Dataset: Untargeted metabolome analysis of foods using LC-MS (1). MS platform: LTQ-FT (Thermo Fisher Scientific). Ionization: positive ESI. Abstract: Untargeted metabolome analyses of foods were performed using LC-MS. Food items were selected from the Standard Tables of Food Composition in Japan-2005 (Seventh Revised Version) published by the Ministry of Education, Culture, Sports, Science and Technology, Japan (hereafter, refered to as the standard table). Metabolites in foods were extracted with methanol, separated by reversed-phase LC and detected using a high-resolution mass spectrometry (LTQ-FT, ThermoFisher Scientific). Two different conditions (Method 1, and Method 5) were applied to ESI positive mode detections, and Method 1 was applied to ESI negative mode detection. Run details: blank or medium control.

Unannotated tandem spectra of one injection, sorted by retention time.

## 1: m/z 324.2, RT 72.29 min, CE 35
peaks = [(212.0,0.046),(268.2,1.000)]

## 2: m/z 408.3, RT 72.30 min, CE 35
peaks = [(155.0,0.296),(250.3,0.294),(289.2,1.000),(321.8,0.455),(337.4,0.645),(349.0,0.490),(355.3,0.687),(372.3,0.305),(390.5,0.973),(391.5,0.681)]

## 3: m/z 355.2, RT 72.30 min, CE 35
peaks = [(183.1,0.033),(189.2,0.031),(261.1,0.044),(273.3,0.030),(313.9,0.296),(319.2,0.032),(331.8,0.107),(333.1,0.050),(337.3,1.000),(346.4,0.058)]

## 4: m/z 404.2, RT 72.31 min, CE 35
peaks = [(355.3,0.080),(387.1,1.000)]

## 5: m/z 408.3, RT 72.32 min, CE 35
peaks = [(247.6,0.729),(289.0,1.000),(322.7,0.173),(337.5,0.829),(355.2,0.276),(391.4,0.395)]

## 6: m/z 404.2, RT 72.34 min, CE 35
peaks = [(355.2,0.061),(369.2,0.025),(387.0,1.000)]

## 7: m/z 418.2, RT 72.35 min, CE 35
peaks = [(263.1,0.021),(267.0,0.040),(281.1,0.056),(369.1,0.051),(387.2,1.000)]

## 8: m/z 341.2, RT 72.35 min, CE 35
peaks = [(135.3,0.037),(165.2,0.022),(211.1,0.026),(247.1,0.104),(273.4,0.070),(283.3,0.065),(305.4,0.073),(323.3,1.000),(323.9,0.055)]

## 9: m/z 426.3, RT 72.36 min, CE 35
peaks = [(240.1,0.161),(296.1,0.125),(326.2,1.000),(340.3,0.333),(373.0,0.113),(381.3,0.420),(384.5,0.319),(390.4,0.222),(409.3,0.225)]

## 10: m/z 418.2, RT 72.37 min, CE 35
peaks = [(265.4,0.022),(267.1,0.032),(281.1,0.048),(355.2,0.080),(369.2,0.117),(387.1,1.000),(400.0,0.024)]

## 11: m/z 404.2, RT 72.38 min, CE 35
peaks = [(227.0,0.024),(327.9,0.024),(338.1,0.090),(356.4,0.100),(364.1,0.079),(387.2,0.170),(388.1,1.000)]

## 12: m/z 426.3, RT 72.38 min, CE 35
peaks = [(145.2,0.218),(157.1,0.368),(299.3,0.707),(337.2,0.280),(352.4,0.183),(382.3,0.342),(385.3,0.272),(408.4,1.000)]

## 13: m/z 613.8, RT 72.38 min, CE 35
peaks = [(241.2,0.129),(491.6,0.128),(595.1,0.858),(596.5,1.000)]

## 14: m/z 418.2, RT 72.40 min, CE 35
peaks = [(265.2,0.037),(266.9,0.036),(281.0,0.094),(369.1,0.049),(387.1,1.000)]

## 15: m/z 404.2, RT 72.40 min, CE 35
peaks = [(298.1,0.033),(331.2,0.034),(334.5,0.053),(356.2,0.072),(387.4,0.258),(388.2,1.000)]

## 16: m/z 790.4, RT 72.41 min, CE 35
peaks = [(320.3,1.000),(564.5,0.866)]

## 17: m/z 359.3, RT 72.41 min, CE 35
peaks = [(165.3,0.028),(167.2,0.041),(247.0,0.090),(251.1,0.125),(265.2,0.079),(271.3,0.050),(315.2,0.028),(323.3,0.075),(341.2,1.000),(342.0,0.074)]

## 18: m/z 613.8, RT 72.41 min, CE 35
peaks = [(226.3,0.441),(309.3,0.482),(313.2,0.565),(415.4,0.652),(423.4,1.000),(513.1,0.692),(553.5,0.305),(578.0,0.454),(595.1,0.713),(596.3,0.432)]

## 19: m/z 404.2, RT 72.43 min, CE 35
peaks = [(154.0,0.022),(237.4,0.058),(262.3,0.032),(281.0,0.029),(320.3,0.044),(355.3,0.040),(356.0,0.083),(374.0,0.029),(387.5,0.081),(388.2,1.000)]

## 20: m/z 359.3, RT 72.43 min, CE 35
peaks = [(247.4,0.068),(249.4,0.024),(251.3,0.120),(259.5,0.029),(265.1,0.059),(289.0,0.043),(323.1,0.029),(330.3,0.028),(340.7,0.075),(341.3,1.000)]

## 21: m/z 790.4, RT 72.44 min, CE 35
peaks = [(495.3,0.448),(531.7,0.448),(754.5,1.000)]

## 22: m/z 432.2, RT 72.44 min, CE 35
peaks = [(262.9,0.038),(298.3,0.075),(325.2,0.069),(371.1,0.035),(372.6,0.040),(383.3,0.037),(387.2,1.000),(394.6,0.034),(396.3,0.079),(415.1,0.160)]

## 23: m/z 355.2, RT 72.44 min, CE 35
peaks = [(167.1,0.065),(178.9,0.039),(187.2,0.024),(299.6,0.053),(313.8,0.080),(337.3,1.000)]

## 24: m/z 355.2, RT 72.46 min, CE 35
peaks = [(185.0,0.070),(227.0,0.048),(241.3,0.035),(243.1,0.038),(247.2,0.033),(309.8,0.133),(313.8,0.465),(326.9,0.032),(330.3,0.027),(337.3,1.000)]

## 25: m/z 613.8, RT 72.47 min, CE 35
peaks = [(176.9,0.172),(351.4,0.198),(353.2,0.186),(425.5,0.153),(467.3,0.340),(485.1,0.223),(549.6,0.226),(569.3,0.229),(595.3,1.000),(604.2,0.518)]

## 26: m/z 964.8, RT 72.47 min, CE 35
peaks = [(681.1,0.329),(918.1,1.000),(946.3,0.746)]

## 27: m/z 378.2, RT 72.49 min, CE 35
peaks = [(135.1,0.290),(157.3,0.378),(163.4,0.386),(195.1,0.311),(235.5,0.219),(241.2,0.292),(311.2,0.257),(328.9,0.344),(360.3,1.000),(361.0,0.934)]

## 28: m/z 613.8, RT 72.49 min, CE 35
peaks = [(262.0,0.940),(397.6,0.258),(439.7,0.216),(488.4,0.219),(568.5,0.315),(595.0,1.000),(596.0,0.303)]

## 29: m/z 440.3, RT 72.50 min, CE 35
peaks = [(171.2,0.806),(231.2,0.271),(253.5,1.000)]

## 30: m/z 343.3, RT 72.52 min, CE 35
peaks = [(131.0,0.034),(301.5,0.023),(302.2,0.051),(307.3,0.033),(325.3,1.000),(326.2,0.034)]

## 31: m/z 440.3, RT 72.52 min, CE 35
peaks = [(147.1,0.638),(196.6,0.172),(288.3,0.130),(391.1,0.426),(399.3,0.599),(421.6,0.402),(422.2,1.000)]

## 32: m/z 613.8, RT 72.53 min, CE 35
peaks = [(266.2,0.102),(331.1,0.091),(455.1,0.265),(537.6,0.094),(551.4,0.175),(595.2,1.000)]

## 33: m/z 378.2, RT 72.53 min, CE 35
peaks = [(179.0,0.233),(193.3,0.292),(219.2,0.291),(273.5,0.279),(284.8,0.284),(308.3,0.239),(311.3,0.440),(337.0,0.239),(347.4,0.240),(361.2,1.000)]

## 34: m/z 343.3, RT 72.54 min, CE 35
peaks = [(123.1,0.051),(125.0,0.037),(153.0,0.049),(185.0,0.026),(307.6,0.224),(325.4,1.000),(326.3,0.249),(327.6,0.069)]

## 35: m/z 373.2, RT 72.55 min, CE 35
peaks = [(197.3,0.039),(261.2,0.036),(265.3,0.219),(300.9,0.078),(309.2,0.138),(329.0,0.120),(337.6,0.099),(339.5,0.137),(355.1,1.000),(363.7,0.124)]

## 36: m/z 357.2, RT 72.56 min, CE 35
peaks = [(209.2,0.020),(229.3,0.042),(245.1,0.025),(255.3,0.051),(263.4,0.029),(303.4,0.054),(307.9,0.031),(315.9,0.034),(321.2,0.082),(339.3,1.000)]

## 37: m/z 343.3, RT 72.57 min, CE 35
peaks = [(169.0,0.021),(218.2,0.024),(263.1,0.023),(289.4,0.021),(294.1,0.035),(302.0,0.031),(325.3,1.000),(326.2,0.046),(329.0,0.029)]

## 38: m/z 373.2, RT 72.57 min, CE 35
peaks = [(194.9,0.089),(265.2,0.067),(279.6,0.266),(281.4,0.052),(319.3,0.234),(324.0,0.053),(355.4,1.000)]

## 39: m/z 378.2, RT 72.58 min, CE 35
peaks = [(143.0,0.368),(145.1,0.425),(149.0,0.358),(191.0,0.254),(214.3,0.273),(289.3,0.441),(309.5,0.637),(343.1,0.273),(360.2,1.000),(361.1,0.663)]

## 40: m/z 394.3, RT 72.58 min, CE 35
peaks = [(211.0,0.290),(267.3,0.701),(376.6,0.914),(377.6,1.000)]

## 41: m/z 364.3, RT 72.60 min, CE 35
peaks = [(147.0,0.368),(159.0,0.485),(175.1,0.422),(183.9,0.422),(203.3,0.456),(230.1,0.780),(329.4,0.650),(336.0,0.410),(346.4,1.000),(347.2,0.389)]

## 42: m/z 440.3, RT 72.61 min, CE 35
peaks = [(157.4,0.485),(165.5,0.377),(175.0,1.000),(405.4,0.890),(422.1,0.943),(423.1,0.329)]

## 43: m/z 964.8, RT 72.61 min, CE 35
peaks = [(393.5,1.000),(638.9,0.754),(772.0,0.675)]

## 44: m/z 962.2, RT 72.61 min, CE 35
peaks = [(476.3,0.444),(538.3,0.175),(665.6,0.272),(903.3,0.395),(924.5,1.000)]

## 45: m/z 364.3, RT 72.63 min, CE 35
peaks = [(107.2,0.098),(141.1,0.105),(160.9,0.175),(188.9,0.105),(237.2,0.095),(295.3,0.125),(323.0,0.190),(328.1,0.111),(346.2,1.000),(347.2,0.323)]

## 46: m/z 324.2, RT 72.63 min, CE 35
peaks = [(212.1,0.045),(268.2,1.000)]

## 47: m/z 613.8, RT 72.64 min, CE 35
peaks = [(297.4,0.362),(306.8,0.941),(380.0,0.500),(487.1,0.203),(490.8,0.266),(555.4,1.000),(586.3,0.833),(595.7,0.443)]

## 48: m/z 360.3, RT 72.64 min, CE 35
peaks = [(177.2,0.275),(179.1,0.252),(187.2,0.242),(235.1,0.513),(293.2,0.256),(311.2,1.000),(324.4,0.355),(325.0,0.668),(332.2,0.370),(342.2,0.995)]

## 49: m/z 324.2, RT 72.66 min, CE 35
peaks = [(184.1,0.024),(268.2,1.000)]

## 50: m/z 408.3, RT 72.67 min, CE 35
peaks = [(243.5,0.216),(263.5,0.215),(265.4,0.879),(281.5,0.349),(303.3,0.466),(337.6,0.205),(341.5,0.574),(356.8,0.268),(389.7,0.510),(390.4,1.000)]

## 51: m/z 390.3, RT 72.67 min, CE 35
peaks = [(234.2,0.079),(235.3,0.085),(253.4,0.104),(311.3,0.172),(327.3,0.065),(331.4,0.146),(341.1,1.000),(355.3,0.124),(371.2,0.214),(372.9,0.312)]

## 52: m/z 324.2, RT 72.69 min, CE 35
peaks = [(212.1,0.026),(268.2,1.000)]

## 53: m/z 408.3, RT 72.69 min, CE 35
peaks = [(137.0,0.211),(245.3,0.264),(265.2,0.651),(293.3,0.158),(330.0,0.270),(339.4,0.241),(359.8,0.159),(390.4,1.000),(391.4,0.221),(399.7,0.330)]

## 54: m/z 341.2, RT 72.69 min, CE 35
peaks = [(134.9,0.020),(173.0,0.037),(247.3,0.039),(299.2,0.030),(323.3,1.000)]

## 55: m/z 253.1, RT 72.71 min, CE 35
peaks = [(95.2,0.161),(129.9,0.126),(150.9,0.379),(151.8,0.381),(166.1,0.114),(178.8,0.067),(180.1,0.159),(209.2,0.104),(236.3,0.171),(253.2,1.000)]

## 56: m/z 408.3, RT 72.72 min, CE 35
peaks = [(183.2,0.173),(265.3,0.388),(279.4,0.150),(341.3,0.365),(359.5,0.443),(390.3,1.000)]

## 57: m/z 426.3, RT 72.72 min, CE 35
peaks = [(142.9,0.185),(179.2,0.653),(186.9,0.451),(223.5,0.553),(281.3,0.131),(357.2,0.326),(365.3,0.155),(385.3,0.156),(408.0,1.000),(409.5,0.148)]

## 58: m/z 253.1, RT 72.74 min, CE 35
peaks = [(129.0,0.099),(142.1,0.074),(150.9,0.451),(152.0,0.523),(153.9,0.055),(183.2,0.069),(197.0,0.062),(218.0,0.054),(225.9,0.073),(253.1,1.000)]

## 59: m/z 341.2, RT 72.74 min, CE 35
peaks = [(178.9,0.025),(189.2,0.028),(197.1,0.036),(201.1,0.036),(213.0,0.034),(247.3,0.112),(295.1,0.028),(304.9,0.029),(323.3,1.000),(324.1,0.036)]

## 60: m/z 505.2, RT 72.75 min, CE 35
peaks = [(228.7,0.236),(253.2,1.000),(289.3,0.234),(460.2,0.079),(472.6,0.161),(475.0,0.096)]
